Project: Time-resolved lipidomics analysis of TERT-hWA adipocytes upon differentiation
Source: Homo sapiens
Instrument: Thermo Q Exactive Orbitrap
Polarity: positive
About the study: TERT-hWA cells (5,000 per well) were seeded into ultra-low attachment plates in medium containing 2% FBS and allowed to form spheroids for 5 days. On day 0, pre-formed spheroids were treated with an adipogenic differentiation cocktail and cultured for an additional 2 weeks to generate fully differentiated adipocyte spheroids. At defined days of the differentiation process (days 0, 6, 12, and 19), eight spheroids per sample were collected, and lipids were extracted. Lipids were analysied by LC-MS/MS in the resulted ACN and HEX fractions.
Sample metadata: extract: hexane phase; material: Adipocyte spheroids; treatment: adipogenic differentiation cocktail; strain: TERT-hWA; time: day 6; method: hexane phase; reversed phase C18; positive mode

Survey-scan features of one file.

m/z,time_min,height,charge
332.2433,0.99,1.2e5,-
299.1830,0.99,1.1e5,-
304.1762,0.99,1.1e5,-
330.2277,0.99,1.0e5,-
340.2124,0.99,9.5e4,-
294.2282,0.99,9.0e4,-
298.2379,0.99,7.6e4,-
284.2222,0.99,7.3e4,-
270.2066,0.99,7.3e4,-
304.2121,0.99,7.2e4,-
344.2433,0.99,6.6e4,-
346.2589,0.99,5.1e4,-
362.2169,0.99,4.4e4,-
376.2335,0.99,3.9e4,-
348.2021,0.99,3.5e4,-
360.2011,0.99,2.5e4,-
331.0023,1.04,2.3e5,-
294.2641,1.04,2.1e5,-
271.1885,1.04,1.6e5,-
290.2844,1.04,1.4e5,-
272.1858,1.04,1.1e5,-
256.1908,1.04,1.1e5,-
311.1854,1.04,9.6e4,-
332.2796,1.04,9.5e4,-
302.2327,1.04,9.3e4,-
286.2016,1.04,9.3e4,-
330.2640,1.04,8.1e4,-
253.1435,1.04,6.6e4,-
288.2535,1.04,5.8e4,-
332.2067,1.04,5.3e4,-
674.5059,1.04,5.2e4,-
250.2095,1.04,5.2e4,-
366.2643,1.04,5.1e4,-
303.2316,1.04,4.4e4,-
255.1956,1.04,4.4e4,-
316.2850,1.04,4.3e4,-
350.2177,1.04,4.3e4,-
285.3347,1.04,3.3e4,-
313.1636,1.04,3.2e4,-
301.1645,1.08,1.2e5,-
346.2227,1.08,9.3e4,-
326.7322,1.08,5.6e4,-
266.1389,1.08,5.3e4,-
322.7382,1.08,5.2e4,-
306.7657,1.08,5.2e4,-
250.8040,1.08,5.0e4,-
456.7112,1.08,4.2e4,-
310.7596,1.08,4.1e4,-
396.7554,1.08,3.5e4,-
332.3314,1.08,3.2e4,-
426.7806,1.08,2.7e4,-
554.1766,1.08,2.7e4,-
335.2208,1.08,2.3e4,-
324.7352,1.12,8.1e4,-
382.6939,1.12,7.3e4,-
398.7524,1.12,4.9e4,-
384.6909,1.12,4.8e4,-
440.6528,1.12,4.3e4,-
264.7796,1.12,4.0e4,-
283.1439,1.12,3.9e4,-
380.6969,1.12,3.8e4,-
426.6774,1.12,3.6e4,-
442.6499,1.12,3.5e4,-
386.6881,1.12,2.9e4,-
368.7183,1.12,2.9e4,-
289.8337,1.12,2.7e4,-
307.8031,1.12,2.6e4,-
500.6089,1.12,2.4e4,-
558.5671,1.12,2.4e4,-
370.1289,1.12,2.2e4,-
516.6676,1.12,2.0e4,-
274.2015,1.17,1.1e5,-
282.8350,1.17,6.9e4,-
308.7627,1.17,6.0e4,-
254.8239,1.17,5.2e4,-
266.7765,1.17,4.7e4,-
366.7213,1.17,3.8e4,-
291.8306,1.17,3.7e4,-
353.1943,1.17,3.6e4,-
368.8220,1.17,3.3e4,-
402.7642,1.17,2.9e4,-
252.8011,1.17,2.7e4,-
464.6699,1.17,2.2e4,-
526.6229,1.17,2.2e4,-
468.6640,1.17,2.1e4,-
305.8060,1.17,2.1e4,-
258.2432,1.17,1.6e4,-
369.1912,1.22,2.3e5,-
342.2277,1.22,2.3e5,-
328.1334,1.22,2.0e5,-
351.2491,1.22,1.9e5,-
314.2326,1.22,1.3e5,-
269.1749,1.22,1.1e5,-
376.2696,1.22,1.1e5,-
400.2698,1.22,9.6e4,2
321.2425,1.22,8.5e4,-
279.1956,1.22,6.6e4,-
458.7085,1.22,2.5e4,-
401.2736,1.22,2.4e4,-
342.7902,1.22,2.4e4,-
450.6945,1.22,2.0e4,-
370.2591,1.26,1.5e5,-
307.2480,1.26,9.8e4,-
324.2747,1.26,9.2e4,-
316.2485,1.26,7.9e4,-
315.1359,1.26,6.7e4,-
340.7935,1.26,6.6e4,-
256.8210,1.26,6.4e4,-
338.7966,1.26,6.1e4,-
732.5477,1.26,3.6e4,-
408.7081,1.26,3.4e4,-
258.8181,1.26,3.3e4,-
372.7383,1.26,3.1e4,-
271.1697,1.26,2.7e4,-
466.6668,1.26,2.7e4,-
514.6701,1.26,2.6e4,-
454.7140,1.26,2.4e4,-
430.6974,1.26,2.3e4,-
422.7695,1.26,2.2e4,-
374.7354,1.26,2.2e4,-
524.6256,1.26,1.8e4,-
347.8111,1.26,1.5e4,-
300.2172,1.30,2.3e5,-
306.2641,1.30,1.5e5,-
283.1906,1.30,1.5e5,-
328.2485,1.30,1.4e5,-
280.8380,1.30,9.8e4,-
251.1281,1.30,7.3e4,-
384.2958,1.30,7.2e4,-
402.2855,1.30,7.1e4,-
273.8614,1.30,5.4e4,-
296.1859,1.30,4.5e4,-
257.0996,1.30,2.1e4,-
382.3167,1.35,2.3e5,-
253.1800,1.35,1.9e5,-
372.1363,1.35,1.9e5,1
368.2800,1.35,1.9e5,-
316.2123,1.35,1.1e5,-
299.1757,1.35,6.4e4,-
414.2854,1.35,4.6e4,-
265.1804,1.35,4.5e4,-
368.2435,1.35,4.4e4,-
328.0816,1.35,3.6e4,-
790.5888,1.35,3.3e4,-
350.7493,1.35,2.7e4,-
311.2211,1.35,2.6e4,-
404.2651,1.35,2.6e4,-
432.6947,1.35,2.5e4,-
358.2598,1.35,2.3e4,-
362.2541,1.39,5.5e4,-
388.2692,1.39,3.5e4,-
352.2850,1.39,3.5e4,-
292.7907,1.39,3.3e4,-
364.3059,1.39,3.1e4,-
286.9491,1.39,2.3e4,-
358.7809,1.39,2.2e4,-
370.2018,1.44,1.9e5,1
325.1437,1.44,1.4e5,-
334.2228,1.44,1.1e5,-
320.2433,1.44,5.7e4,-
290.7936,1.44,4.8e4,-
287.2005,1.44,4.2e4,-
284.8496,1.44,3.3e4,-
348.7523,1.44,3.2e4,-
342.1699,1.44,3.0e4,-
267.9177,1.44,2.9e4,-
290.1348,1.44,2.9e4,-
406.7111,1.44,2.7e4,-
275.8585,1.44,2.1e4,-
346.2954,1.44,2.1e4,-
410.7050,1.44,2.0e4,-
266.2118,1.48,1.9e5,-
350.2692,1.48,1.7e5,-
378.3007,1.48,1.6e5,-
308.2223,1.48,1.4e5,-
364.2850,1.48,1.2e5,-
336.2536,1.48,4.4e4,-
302.1541,1.48,4.2e4,-
293.2107,1.48,3.2e4,-
310.2379,1.48,2.8e4,-
304.3002,1.48,2.7e4,-
428.3014,1.48,2.6e4,-
251.8793,1.48,2.4e4,-
292.1504,1.48,2.3e4,-
371.3161,1.48,2.1e4,-
316.9390,1.48,1.7e4,-
449.2948,1.48,1.4e4,-
343.1544,1.52,1.1e5,-
360.1806,1.52,9.7e4,-
290.2844,1.52,6.2e4,-
398.2541,1.52,2.5e4,-
370.2221,1.52,2.3e4,-
366.8072,1.52,2.2e4,-
348.1404,1.52,1.9e4,-
261.2216,1.52,1.8e4,-
334.2591,1.52,1.6e4,-
354.2278,1.57,1.6e5,-
337.2012,1.57,1.4e5,-
390.2045,1.57,1.1e5,-
325.2011,1.57,8.3e4,-
